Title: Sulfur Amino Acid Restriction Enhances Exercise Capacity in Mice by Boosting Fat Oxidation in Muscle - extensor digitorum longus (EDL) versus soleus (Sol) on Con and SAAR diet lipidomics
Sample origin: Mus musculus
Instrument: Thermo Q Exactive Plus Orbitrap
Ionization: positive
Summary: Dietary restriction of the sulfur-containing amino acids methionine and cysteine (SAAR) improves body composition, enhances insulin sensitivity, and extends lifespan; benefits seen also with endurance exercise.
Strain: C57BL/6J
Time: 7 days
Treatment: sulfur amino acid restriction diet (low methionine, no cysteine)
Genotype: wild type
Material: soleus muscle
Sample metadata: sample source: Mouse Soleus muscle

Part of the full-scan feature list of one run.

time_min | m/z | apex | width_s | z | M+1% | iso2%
7.94 | 313.143 | 9.4e5 | 9 | 1 | 21 | -
7.99 | 590.426 | 2.8e6 | 10 | 1 | 33 | 6
7.99 | 520.340 | 8.0e5 | 16 | 1 | 26 | -
8.01 | 305.247 | 1.8e7 | 10 | 1 | 23 | 2
8.01 | 287.236 | 9.8e6 | 9 | 1 | 21 | -
8.01 | 614.483 | 3.6e6 | 13 | 1 | 35 | 7
8.01 | 327.229 | 3.0e6 | 9 | 1 | 22 | -
8.01 | 269.226 | 1.2e6 | 9 | 1 | 22 | -
8.01 | 301.141 | 1.2e6 | 11 | 1 | 18 | -
8.01 | 404.351 | 1.1e6 | 10 | 1 | 27 | -
8.04 | 400.342 | 2.2e7 | 10 | 1 | 25 | 3
8.04 | 454.373 | 7.5e5 | 10 | 1 | 22 | -
8.06 | 546.400 | 2.6e6 | 10 | 1 | 30 | 6
8.06 | 644.494 | 8.8e5 | 12 | 1 | 37 | 8
8.13 | 463.356 | 4.3e6 | 9 | 1 | 24 | 4
8.13 | 600.468 | 1.3e6 | 12 | 1 | 34 | 6
8.16 | 672.525 | 3.5e6 | 10 | 1 | 39 | 8
8.16 | 502.374 | 2.1e6 | 10 | 1 | 28 | 5
8.21 | 556.442 | 1.9e6 | 12 | 1 | 28 | 5
8.21 | 299.200 | 7.2e5 | 20 | 1 | 23 | -
8.23 | 426.357 | 2.1e7 | 10 | 1 | 28 | 4
8.23 | 287.236 | 1.2e7 | 13 | 1 | 22 | 2
8.23 | 510.275 | 1.6e6 | 10 | 1 | 33 | 7
8.23 | 392.352 | 1.4e6 | 16 | 1 | 23 | -
8.23 | 378.336 | 1.4e6 | 16 | 1 | 23 | -
8.23 | 269.226 | 1.2e6 | 13 | 1 | 22 | -
8.23 | 350.305 | 8.7e5 | 16 | 1 | 23 | -
8.25 | 458.347 | 1.4e6 | 12 | 1 | 23 | -
8.25 | 312.362 | 1.1e6 | 13 | 1 | 24 | -
8.28 | 512.415 | 2.1e6 | 12 | 1 | 26 | 4
8.30 | 425.214 | 3.2e6 | 9 | 1 | 20 | 2
8.30 | 730.567 | 1.5e6 | 10 | 1 | 41 | 10
8.30 | 329.211 | 8.4e5 | 16 | 1 | 20 | -
8.33 | 403.232 | 1.0e7 | 9 | 1 | 22 | 2
8.33 | 329.159 | 2.8e6 | 9 | 1 | 18 | -
8.33 | 476.321 | 2.2e6 | 9 | 1 | 27 | -
8.33 | 502.337 | 1.8e6 | 9 | 1 | 30 | -
8.33 | 490.337 | 1.7e6 | 9 | 1 | 25 | -
8.33 | 361.221 | 1.6e6 | 9 | 1 | 19 | -
8.33 | 448.290 | 1.5e6 | 9 | 1 | 23 | -
8.33 | 658.510 | 7.1e5 | 13 | 1 | 33 | -
8.35 | 399.358 | 1.4e6 | 9 | 1 | 22 | -
8.37 | 496.339 | 4.9e6 | 10 | 1 | 27 | 4
8.40 | 468.389 | 2.3e6 | 12 | 1 | 25 | 3
8.40 | 463.130 | 8.3e5 | 9 | 1 | 25 | 18
8.40 | 371.101 | 7.4e5 | 10 | 1 | 18 | 16
8.42 | 311.294 | 5.1e6 | 9 | 1 | 21 | 2
8.50 | 424.363 | 2.0e6 | 10 | 1 | 21 | -
8.52 | 570.457 | 1.3e6 | 13 | 1 | 32 | 5
8.52 | 336.326 | 1.0e6 | 10 | 1 | 24 | -
8.54 | 537.879 | 4.9e6 | 6 | 1 | 18 | 3
8.54 | 597.936 | 3.1e6 | 6 | 1 | 20 | -
8.54 | 381.336 | 1.6e6 | 10 | 1 | 26 | -
8.54 | 255.210 | 1.4e6 | 10 | 1 | 21 | -
8.54 | 535.884 | 9.2e5 | 6 | - | - | -
8.54 | 555.890 | 8.3e5 | 6 | 1 | 14 | -
8.54 | 323.198 | 7.8e5 | 13 | 1 | 21 | -
8.59 | 341.305 | 1.1e6 | 35 | 1 | 22 | -
8.62 | 301.216 | 3.3e6 | 16 | 1 | 22 | 2
8.62 | 526.431 | 1.7e6 | 13 | 1 | 30 | 4
8.64 | 307.263 | 2.3e6 | 21 | 1 | 22 | 2
8.64 | 289.252 | 1.7e6 | 18 | 1 | 22 | -
8.64 | 363.310 | 1.1e6 | 10 | 1 | 19 | -
8.64 | 380.337 | 9.0e5 | 12 | - | - | -
8.72 | 482.405 | 2.0e6 | 13 | 1 | 27 | 4
8.72 | 344.315 | 1.0e6 | 10 | 1 | 20 | -
8.79 | 319.284 | 8.8e5 | 9 | 1 | 19 | -
8.79 | 281.190 | 7.4e5 | 9 | 1 | 20 | -
8.81 | 428.373 | 5.3e6 | 9 | 1 | 28 | 4
8.81 | 321.240 | 1.2e6 | 40 | 1 | 16 | -
8.84 | 352.321 | 1.4e6 | 12 | 1 | 26 | -
8.86 | 287.237 | 7.5e6 | 10 | 1 | 22 | 2
8.86 | 327.229 | 2.2e6 | 10 | 1 | 21 | -
8.86 | 438.379 | 1.9e6 | 13 | 1 | 23 | -
8.86 | 269.226 | 1.2e6 | 10 | 1 | 24 | -
8.96 | 454.389 | 9.4e5 | 10 | 1 | 26 | -
8.96 | 273.221 | 8.3e5 | 16 | 1 | 19 | -
9.01 | 394.352 | 9.0e5 | 12 | 1 | 20 | -
9.03 | 554.176 | 1.8e6 | 9 | 1 | 49 | 29
9.03 | 371.101 | 1.1e6 | 10 | 1 | 22 | 15
9.06 | 540.447 | 8.6e5 | 16 | 1 | 31 | 5
9.16 | 303.232 | 2.2e6 | 16 | 1 | 22 | 2
9.18 | 496.421 | 1.0e6 | 15 | 1 | 30 | 4
9.21 | 524.371 | 2.6e6 | 10 | 1 | 29 | 5
9.26 | 315.174 | 7.3e5 | 10 | 1 | 29 | -
9.28 | 697.645 | 7.9e5 | 10 | 1 | 44 | 11
9.30 | 353.341 | 5.0e6 | 9 | 1 | 26 | 3
9.33 | 269.099 | 1.9e6 | 10 | 1 | 19 | 4
9.35 | 452.394 | 1.1e6 | 13 | 1 | 26 | -
9.38 | 717.614 | 3.9e6 | 10 | 1 | 50 | 12
9.38 | 739.596 | 1.0e6 | 10 | 1 | 47 | 11
9.40 | 423.383 | 9.4e5 | 12 | 1 | 30 | -
9.48 | 285.221 | 2.2e6 | 13 | 1 | 22 | 2
9.50 | 309.182 | 1.7e6 | 10 | 1 | 22 | -
9.50 | 304.227 | 1.7e6 | 10 | 1 | 21 | -
9.50 | 674.463 | 7.6e5 | 10 | 1 | 41 | 10
9.52 | 256.263 | 1.6e6 | 10 | 1 | 17 | -
9.57 | 313.216 | 2.6e6 | 9 | 1 | 23 | 2
9.59 | 305.247 | 1.4e6 | 21 | 1 | 22 | -
9.64 | 429.321 | 7.4e5 | 16 | 1 | 23 | -
9.71 | 287.236 | 2.0e6 | 21 | 1 | 20 | 2
9.76 | 628.194 | 2.1e6 | 10 | 1 | 53 | 32
9.76 | 313.273 | 9.0e5 | 10 | 1 | 20 | -
9.76 | 353.266 | 8.6e5 | 10 | 1 | 19 | -
9.79 | 259.242 | 8.7e5 | 10 | 1 | 19 | -
9.83 | 282.279 | 2.2e6 | 11 | 1 | 20 | -
9.83 | 273.221 | 8.2e5 | 17 | 1 | 21 | -
9.86 | 699.603 | 1.4e6 | 13 | 1 | 52 | -
9.86 | 320.258 | 7.2e5 | 16 | 1 | 22 | -
9.98 | 325.213 | 1.5e6 | 14 | 1 | 18 | -
10.00 | 681.650 | 7.4e7 | 11 | 1 | 48 | 12
10.00 | 768.754 | 6.1e6 | 10 | 1 | 55 | 15
10.00 | 780.754 | 4.7e6 | 10 | 1 | 56 | -
10.00 | 754.738 | 4.0e6 | 8 | 1 | 53 | 14
10.00 | 782.771 | 2.1e6 | 8 | 1 | 56 | 16
10.00 | 739.702 | 2.0e6 | 8 | 1 | 48 | 13
10.00 | 777.718 | 1.4e6 | 11 | 1 | 50 | 12
10.00 | 726.707 | 8.9e5 | 8 | 1 | 53 | 11
10.00 | 798.764 | 7.7e5 | 8 | 1 | 54 | -
10.00 | 763.702 | 7.5e5 | 8 | 1 | 46 | 12
10.04 | 625.586 | 9.2e5 | 13 | 1 | 37 | 11
10.09 | 701.618 | 2.1e8 | 14 | 1 | 50 | 14
10.09 | 723.599 | 3.0e7 | 14 | 1 | 49 | 12
10.09 | 665.596 | 2.6e6 | 14 | 1 | 45 | 12
10.09 | 384.325 | 1.3e6 | 13 | 1 | 30 | 6
10.09 | 718.644 | 1.1e6 | 13 | 1 | 58 | 14
10.09 | 739.573 | 1.1e6 | 13 | 1 | 44 | 9
10.11 | 683.608 | 2.4e6 | 13 | 1 | 52 | 9
10.14 | 788.722 | 1.5e7 | 18 | 1 | 55 | 15
10.14 | 774.707 | 1.2e7 | 18 | 1 | 51 | 15
10.14 | 818.733 | 3.7e6 | 15 | 1 | 55 | 16
10.14 | 797.686 | 1.7e6 | 17 | 1 | 52 | -
10.14 | 790.702 | 1.6e6 | 13 | 1 | 52 | 13
10.14 | 760.691 | 1.2e6 | 18 | 1 | 54 | 17
10.14 | 732.660 | 7.0e5 | 15 | 1 | 56 | -
10.16 | 800.722 | 2.2e7 | 15 | 1 | 57 | 20
10.16 | 746.676 | 1.1e7 | 17 | 1 | 54 | 13
10.16 | 759.671 | 4.7e6 | 20 | 1 | 49 | 12
10.16 | 783.671 | 2.3e6 | 15 | 1 | 48 | -
10.16 | 846.728 | 8.7e5 | 21 | 1 | 61 | 22
10.18 | 860.743 | 8.5e5 | 18 | 1 | 49 | -
10.21 | 265.252 | 2.9e6 | 11 | 1 | 18 | 2
10.21 | 283.262 | 2.1e6 | 11 | 1 | 20 | -
10.21 | 408.307 | 1.1e6 | 10 | 1 | 27 | -
10.23 | 365.302 | 2.0e6 | 11 | 1 | 22 | -
10.23 | 325.309 | 1.6e6 | 11 | 1 | 25 | -
10.23 | 485.430 | 1.0e6 | 10 | 1 | 26 | -
10.25 | 904.692 | 7.2e5 | 11 | 1 | 52 | 15
10.30 | 395.387 | 3.7e6 | 10 | 1 | 28 | 4
10.30 | 459.265 | 8.0e5 | 9 | 1 | 31 | -
10.35 | 860.665 | 8.9e5 | 11 | 1 | 49 | 14
10.37 | 699.604 | 1.4e6 | 11 | 1 | 46 | -
10.44 | 428.336 | 9.0e5 | 13 | 1 | 23 | -
10.47 | 816.639 | 1.0e6 | 10 | 1 | 50 | 13
10.54 | 702.213 | 1.7e6 | 10 | 1 | 58 | 38
10.56 | 485.431 | 1.3e6 | 10 | 1 | 32 | -
10.56 | 772.613 | 1.1e6 | 10 | 1 | 46 | 13
10.56 | 431.384 | 9.1e5 | 10 | 1 | 22 | -
10.56 | 408.308 | 8.6e5 | 10 | 1 | 22 | -
10.59 | 284.294 | 1.4e6 | 11 | 1 | 19 | -
10.59 | 709.680 | 9.5e5 | 11 | 1 | 47 | 10
10.66 | 729.649 | 4.7e6 | 11 | 1 | 49 | 13
10.68 | 816.754 | 7.4e5 | 11 | 1 | 56 | 14
10.71 | 728.587 | 1.1e6 | 10 | 1 | 44 | 11
10.82 | 310.310 | 4.0e6 | 11 | 1 | 24 | 2
10.82 | 359.315 | 2.4e6 | 10 | 1 | 21 | -
10.82 | 341.304 | 2.4e6 | 10 | 1 | 21 | -
10.82 | 684.562 | 1.0e6 | 11 | 1 | 44 | 10
10.85 | 381.297 | 3.1e6 | 10 | 1 | 21 | -
10.87 | 332.292 | 1.3e6 | 10 | 1 | 19 | -
10.87 | 474.313 | 1.3e6 | 10 | 1 | 32 | 6
10.94 | 344.115 | 2.1e6 | 10 | 1 | 21 | 34
10.99 | 640.535 | 1.0e6 | 10 | 1 | 37 | 7
11.13 | 596.509 | 9.9e5 | 10 | 1 | 36 | 7
11.18 | 336.325 | 2.1e6 | 11 | 1 | 24 | -
11.18 | 354.336 | 1.1e6 | 9 | 1 | 20 | -
11.30 | 552.483 | 8.7e5 | 10 | 1 | 30 | -
11.32 | 776.231 | 1.0e6 | 10 | 1 | 70 | 48
11.37 | 360.325 | 4.7e6 | 9 | 1 | 25 | 3
11.37 | 437.434 | 2.5e6 | 10 | 1 | 29 | 4
11.37 | 454.461 | 1.1e6 | 10 | 1 | 30 | -
11.49 | 391.284 | 7.6e7 | 10 | 1 | 27 | 3
11.49 | 413.265 | 1.1e7 | 13 | 1 | 25 | 3
11.49 | 490.388 | 9.4e6 | 11 | 1 | 33 | 5
11.49 | 478.388 | 9.2e6 | 11 | 1 | 32 | 5
11.49 | 464.373 | 7.1e6 | 13 | 1 | 31 | 5
11.49 | 436.341 | 5.0e6 | 11 | 1 | 27 | 4
11.49 | 279.158 | 4.5e6 | 10 | 1 | 17 | -
11.49 | 803.542 | 3.8e6 | 9 | 1 | 52 | 15
11.49 | 798.587 | 2.5e6 | 9 | 1 | 51 | 14
11.49 | 492.404 | 2.0e6 | 10 | 1 | 30 | 5
11.49 | 450.357 | 7.9e5 | 10 | 1 | 36 | -
11.49 | 508.456 | 7.0e5 | 11 | 1 | 28 | -
11.58 | 371.315 | 2.0e6 | 10 | 1 | 22 | -
11.68 | 338.186 | 1.1e6 | 10 | 1 | 22 | -
11.70 | 312.325 | 1.4e6 | 14 | 1 | 23 | -
11.89 | 338.341 | 1.1e8 | 10 | 1 | 24 | 3
11.89 | 675.675 | 1.7e7 | 9 | 1 | 48 | 11
11.89 | 321.315 | 3.2e6 | 10 | 1 | 22 | 3
11.89 | 697.657 | 2.9e6 | 10 | 1 | 45 | 13
11.89 | 383.399 | 8.8e5 | 11 | 1 | 27 | -
11.89 | 437.446 | 8.7e5 | 11 | 1 | 34 | 5
11.89 | 439.251 | 7.7e5 | 10 | - | - | -
12.06 | 360.323 | 2.1e7 | 18 | 1 | 24 | 2
12.06 | 478.316 | 1.1e6 | 24 | 1 | 34 | -
12.06 | 850.250 | 1.0e6 | 8 | 1 | 76 | 57
12.06 | 423.213 | 9.5e5 | 11 | 1 | 23 | -
12.06 | 483.271 | 7.0e5 | 11 | 1 | 22 | -
12.10 | 585.240 | 1.2e6 | 10 | 1 | 22 | -
12.10 | 797.687 | 8.0e5 | 20 | 1 | 57 | 14
12.13 | 783.671 | 1.1e6 | 34 | 1 | 49 | 15
12.22 | 637.624 | 3.6e6 | 11 | 1 | 44 | 10
12.22 | 724.728 | 7.3e5 | 10 | 1 | 55 | 11
12.29 | 730.681 | 2.3e6 | 13 | 1 | 52 | 14
12.31 | 657.592 | 1.8e7 | 11 | 1 | 47 | 11
12.31 | 744.697 | 4.1e6 | 13 | 1 | 49 | 13
12.31 | 679.574 | 1.7e6 | 11 | 1 | 41 | 11
12.31 | 702.647 | 1.3e6 | 11 | 1 | 46 | 12
12.31 | 758.713 | 1.3e6 | 14 | 1 | 54 | 16
12.31 | 639.581 | 8.6e5 | 11 | 1 | 55 | 15
12.34 | 756.697 | 3.0e6 | 11 | 1 | 55 | -
12.34 | 715.645 | 8.6e5 | 11 | 1 | 45 | 10
12.36 | 366.372 | 2.6e6 | 10 | 1 | 23 | 2
12.46 | 388.357 | 7.4e6 | 10 | 1 | 28 | 3
12.46 | 475.462 | 1.6e6 | 10 | 1 | 36 | -
12.46 | 479.482 | 1.3e6 | 10 | 1 | 32 | 5
12.46 | 496.508 | 1.1e6 | 10 | 1 | 35 | 6
12.46 | 419.315 | 9.7e5 | 36 | - | - | -
12.46 | 461.446 | 8.3e5 | 10 | 1 | 31 | -
12.57 | 663.639 | 8.7e5 | 16 | 1 | 48 | -
12.65 | 934.640 | 1.1e6 | 10 | 1 | 64 | 22
12.69 | 683.608 | 5.0e6 | 16 | 1 | 49 | -
12.69 | 770.713 | 1.5e6 | 14 | 1 | 55 | -
12.69 | 782.712 | 7.9e5 | 13 | 1 | 55 | -
12.86 | 340.357 | 2.9e6 | 10 | 1 | 23 | 3
12.88 | 904.590 | 1.1e6 | 10 | 1 | 57 | 17
12.91 | 778.537 | 3.2e6 | 10 | 1 | 47 | 12
12.91 | 730.537 | 9.4e5 | 17 | 1 | 45 | -
12.98 | 366.372 | 2.4e6 | 10 | 1 | 23 | -
12.98 | 712.469 | 1.3e6 | 16 | 1 | 46 | 13
12.98 | 696.475 | 1.1e6 | 9 | 1 | 45 | 12
13.00 | 429.372 | 8.1e5 | 11 | 1 | 35 | -
13.05 | 836.542 | 1.4e6 | 17 | 1 | 46 | 14
13.10 | 752.759 | 5.6e6 | 10 | 1 | 52 | 12
13.10 | 738.744 | 2.9e6 | 10 | 1 | 47 | 13
13.10 | 764.759 | 2.3e6 | 8 | 1 | 49 | -
13.10 | 766.775 | 1.9e6 | 10 | 1 | 58 | 14
13.10 | 782.770 | 1.0e6 | 10 | 1 | 54 | 14
13.12 | 665.655 | 2.6e7 | 11 | 1 | 46 | 11
13.12 | 703.574 | 4.9e6 | 10 | 1 | 39 | 9
13.12 | 613.271 | 4.0e6 | 10 | 1 | 26 | 3
13.12 | 761.723 | 7.9e5 | 14 | 1 | 47 | 13
13.12 | 723.707 | 7.4e5 | 11 | 1 | 46 | 11
13.14 | 804.552 | 5.7e6 | 11 | 1 | 50 | 12
13.14 | 695.442 | 1.2e6 | 10 | 1 | 47 | 13
13.19 | 756.553 | 1.5e6 | 21 | 1 | 42 | -
13.21 | 685.623 | 1.1e8 | 13 | 1 | 49 | 13
13.21 | 772.728 | 2.0e7 | 15 | 1 | 55 | 16
13.21 | 784.727 | 1.3e7 | 14 | 1 | 53 | -
13.21 | 707.604 | 9.6e6 | 13 | 1 | 51 | 12
13.21 | 758.712 | 9.0e6 | 17 | 1 | 56 | 15
13.21 | 730.681 | 7.3e6 | 15 | 1 | 52 | 13
13.21 | 786.743 | 7.0e6 | 14 | 1 | 55 | 15
13.21 | 667.612 | 5.0e6 | 13 | 1 | 49 | 12
13.21 | 702.647 | 4.3e6 | 13 | 1 | 52 | 12
13.21 | 767.676 | 2.2e6 | 14 | 1 | 50 | 14
13.21 | 830.733 | 1.0e6 | 14 | 1 | 47 | 14
13.21 | 844.748 | 7.3e5 | 17 | - | - | -
13.24 | 743.676 | 3.5e6 | 17 | 1 | 45 | 10
13.24 | 781.691 | 1.7e6 | 14 | 1 | 56 | 16
13.26 | 531.407 | 1.9e7 | 11 | 1 | 34 | 6
13.26 | 802.738 | 3.5e6 | 38 | 1 | 51 | 15
13.26 | 618.512 | 3.0e6 | 11 | 1 | 35 | 7
13.26 | 553.389 | 2.9e6 | 13 | 1 | 33 | 6
13.26 | 630.512 | 1.4e6 | 13 | 1 | 36 | -
13.26 | 604.496 | 1.2e6 | 11 | 1 | 42 | 6
13.26 | 632.528 | 1.1e6 | 11 | 1 | 39 | 7
13.28 | 706.536 | 3.3e6 | 10 | 1 | 39 | 11
13.35 | 679.448 | 1.2e6 | 10 | 1 | 44 | 11
13.38 | 780.552 | 1.2e6 | 11 | 1 | 49 | -
13.38 | 792.552 | 8.9e5 | 10 | 1 | 48 | 14
13.45 | 830.568 | 1.7e7 | 10 | 1 | 52 | 15
13.45 | 852.550 | 1.9e6 | 10 | 1 | 52 | 7
13.49 | 782.568 | 2.4e6 | 10 | 1 | 50 | 12
13.49 | 447.346 | 1.8e6 | 13 | 1 | 29 | -
13.52 | 390.336 | 9.0e6 | 10 | 1 | 27 | 3
13.52 | 538.555 | 8.9e5 | 10 | 1 | 38 | -
13.52 | 647.422 | 8.4e5 | 11 | 1 | 50 | 10
13.57 | 732.553 | 8.1e6 | 11 | 1 | 43 | 11
13.57 | 550.628 | 2.0e6 | 11 | 1 | 40 | 6
13.57 | 754.535 | 8.9e5 | 11 | 1 | 40 | -
13.66 | 632.276 | 9.2e5 | 8 | 1 | 27 | -
13.66 | 699.639 | 8.1e5 | 11 | 1 | 43 | -
13.68 | 788.521 | 5.3e6 | 10 | 1 | 51 | 13
13.68 | 810.503 | 1.1e6 | 10 | 1 | 48 | -
13.75 | 694.458 | 7.0e5 | 10 | 1 | 42 | 11
13.80 | 963.905 | 7.2e6 | 11 | 1 | 66 | 22
13.82 | 806.568 | 1.7e8 | 11 | 1 | 51 | 14
13.82 | 828.549 | 1.4e7 | 13 | 1 | 54 | 13
13.85 | 758.568 | 3.0e7 | 11 | 1 | 47 | 13
13.85 | 844.524 | 7.5e5 | 13 | 1 | 42 | 20
13.87 | 780.550 | 2.1e6 | 13 | 1 | 47 | -
13.89 | 983.874 | 5.1e7 | 13 | 1 | 69 | 25
13.89 | 782.568 | 2.0e7 | 10 | 1 | 47 | -
13.92 | 804.551 | 1.7e6 | 11 | 1 | 46 | -
13.92 | 384.325 | 1.4e6 | 15 | 1 | 29 | -
13.96 | 693.686 | 1.3e6 | 11 | 1 | 45 | 10
14.01 | 832.584 | 1.3e7 | 10 | 1 | 52 | 16
14.01 | 854.565 | 1.5e6 | 10 | 1 | 49 | 15
14.06 | 784.584 | 7.7e6 | 13 | 1 | 48 | 11
14.06 | 809.587 | 6.0e6 | 11 | 1 | 26 | 6
14.06 | 830.566 | 1.3e6 | 8 | 1 | 46 | -
14.06 | 812.759 | 7.7e5 | 14 | 1 | 58 | -
14.08 | 764.521 | 1.6e7 | 10 | 1 | 47 | 13
14.08 | 713.654 | 6.1e6 | 13 | 1 | 53 | 12
14.08 | 731.605 | 3.3e6 | 10 | 1 | 43 | 10
14.08 | 786.503 | 3.2e6 | 10 | 1 | 46 | 12
14.08 | 800.758 | 1.3e6 | 13 | 1 | 58 | 13
14.10 | 716.521 | 7.6e5 | 11 | 1 | 48 | -
14.13 | 641.302 | 1.1e7 | 11 | 1 | 27 | 3
14.13 | 740.521 | 8.6e5 | 10 | 1 | 43 | -
14.13 | 646.258 | 8.0e5 | 10 | 1 | 28 | -
14.15 | 454.108 | 5.4e6 | 10 | 1 | 26 | 62
14.17 | 772.527 | 7.7e5 | 10 | 1 | 43 | -
14.20 | 734.569 | 1.7e7 | 11 | 1 | 46 | 12
14.20 | 756.550 | 1.8e6 | 10 | 1 | 38 | -
14.22 | 536.165 | 1.7e6 | 10 | 1 | 35 | 23
14.24 | 790.538 | 1.1e7 | 11 | 1 | 51 | 13
14.24 | 665.582 | 7.2e5 | 11 | 1 | 43 | 17
14.27 | 790.572 | 7.6e6 | 11 | 1 | 52 | 13
14.27 | 535.435 | 3.6e6 | 10 | 1 | 34 | 6
14.27 | 812.519 | 2.2e6 | 11 | 1 | 46 | 12
14.27 | 622.540 | 7.8e5 | 8 | 1 | 36 | -
14.29 | 820.584 | 2.6e6 | 11 | 1 | 50 | 14
14.29 | 812.555 | 8.5e5 | 11 | 1 | 60 | -
14.29 | 742.538 | 7.5e5 | 11 | 1 | 46 | -
14.31 | 766.538 | 1.1e6 | 10 | 1 | 50 | 16
14.34 | 766.573 | 7.5e5 | 11 | 1 | 51 | -
14.38 | 792.589 | 2.4e6 | 14 | 1 | 53 | -
14.41 | 760.584 | 3.2e7 | 11 | 1 | 48 | 12
14.41 | 782.566 | 3.9e6 | 10 | 1 | 44 | 7
14.48 | 519.440 | 1.7e6 | 10 | 1 | 34 | 6
14.50 | 778.537 | 1.2e6 | 10 | 1 | 44 | 13
14.53 | 770.508 | 3.0e6 | 10 | 1 | 47 | 12
14.53 | 580.602 | 7.2e5 | 11 | 1 | 40 | -
14.55 | 418.367 | 1.4e7 | 8 | 1 | 30 | 4
14.55 | 748.527 | 1.2e7 | 10 | 1 | 48 | 12
14.55 | 464.373 | 7.8e5 | 41 | 1 | 35 | -
14.55 | 505.472 | 7.0e5 | 8 | 1 | 36 | -
14.57 | 660.307 | 2.6e7 | 8 | 1 | 30 | 4
14.57 | 682.289 | 1.1e7 | 8 | 1 | 30 | 5
14.57 | 677.334 | 9.0e6 | 8 | 1 | 30 | 4
14.57 | 478.388 | 1.4e6 | 39 | 1 | 31 | 5
14.57 | 720.364 | 1.0e6 | 8 | 1 | 34 | -
14.57 | 440.349 | 1.0e6 | 8 | 1 | 27 | -
14.57 | 517.472 | 7.3e5 | 11 | 1 | 40 | -
14.60 | 724.526 | 1.3e6 | 10 | 1 | 50 | -
14.60 | 360.323 | 9.3e5 | 18 | 1 | 23 | -
14.69 | 856.580 | 1.3e7 | 11 | 1 | 54 | 15
14.69 | 857.082 | 7.4e5 | 10 | 1 | 23 | -
14.71 | 834.600 | 1.4e8 | 10 | 1 | 54 | 16
14.71 | 774.542 | 3.0e6 | 11 | 1 | 48 | 13
14.74 | 786.600 | 2.0e7 | 10 | 1 | 49 | 13
14.76 | 810.600 | 1.5e7 | 11 | 1 | 50 | 14
14.76 | 808.582 | 1.8e6 | 11 | 1 | 46 | -
14.76 | 750.542 | 1.5e6 | 11 | 1 | 47 | 11
14.76 | 832.583 | 1.4e6 | 10 | 1 | 56 | -
14.78 | 759.671 | 2.1e6 | 125 | - | - | -
14.88 | 760.674 | 9.5e5 | 122 | 1 | 27 | -
14.88 | 797.686 | 9.3e5 | 29 | - | - | -
14.92 | 792.553 | 7.4e7 | 11 | 1 | 51 | 14
14.92 | 814.534 | 7.7e6 | 15 | 1 | 49 | 13
14.92 | 610.183 | 5.4e6 | 10 | 1 | 50 | 31
14.92 | 837.618 | 4.7e6 | 10 | 1 | 29 | 6
14.92 | 746.605 | 1.4e6 | 10 | 1 | 47 | 12
14.95 | 607.391 | 1.2e6 | 10 | 1 | 39 | 9
14.95 | 759.637 | 1.2e6 | 10 | 1 | 46 | 13
14.95 | 694.495 | 8.8e5 | 10 | 1 | 45 | -
14.95 | 463.331 | 8.6e5 | 10 | 1 | 31 | -
14.97 | 768.553 | 6.7e6 | 11 | 1 | 47 | 12
14.97 | 744.553 | 2.6e6 | 11 | 1 | 51 | 15
14.97 | 625.576 | 9.4e5 | 13 | 1 | 47 | -
15.02 | 790.535 | 8.8e5 | 11 | 1 | 48 | -
15.02 | 836.516 | 8.8e5 | 18 | 1 | 51 | 14
15.02 | 751.412 | 7.1e5 | 13 | 1 | 41 | -
15.04 | 669.334 | 2.4e7 | 13 | 1 | 32 | 4
15.04 | 812.615 | 2.1e6 | 11 | 1 | 50 | 15
15.04 | 674.289 | 1.4e6 | 11 | 1 | 30 | -
15.06 | 762.600 | 3.1e6 | 11 | 1 | 46 | 12
15.09 | 537.535 | 8.2e6 | 11 | 1 | 37 | 6
15.09 | 624.640 | 2.3e6 | 11 | 1 | 39 | 11
15.09 | 638.655 | 1.1e6 | 11 | 1 | 42 | 10
15.11 | 774.317 | 7.5e6 | 11 | 1 | 33 | 5
15.11 | 848.615 | 1.6e6 | 10 | 1 | 52 | 15
15.11 | 791.343 | 1.1e6 | 11 | 1 | 34 | -
15.11 | 796.298 | 9.9e5 | 13 | 1 | 37 | -
15.13 | 582.509 | 8.2e5 | 14 | 1 | 35 | -
15.18 | 547.345 | 1.3e6 | 10 | 1 | 30 | 9
15.20 | 563.467 | 4.0e6 | 8 | 1 | 35 | 8
15.20 | 650.571 | 1.0e6 | 10 | 1 | 44 | -
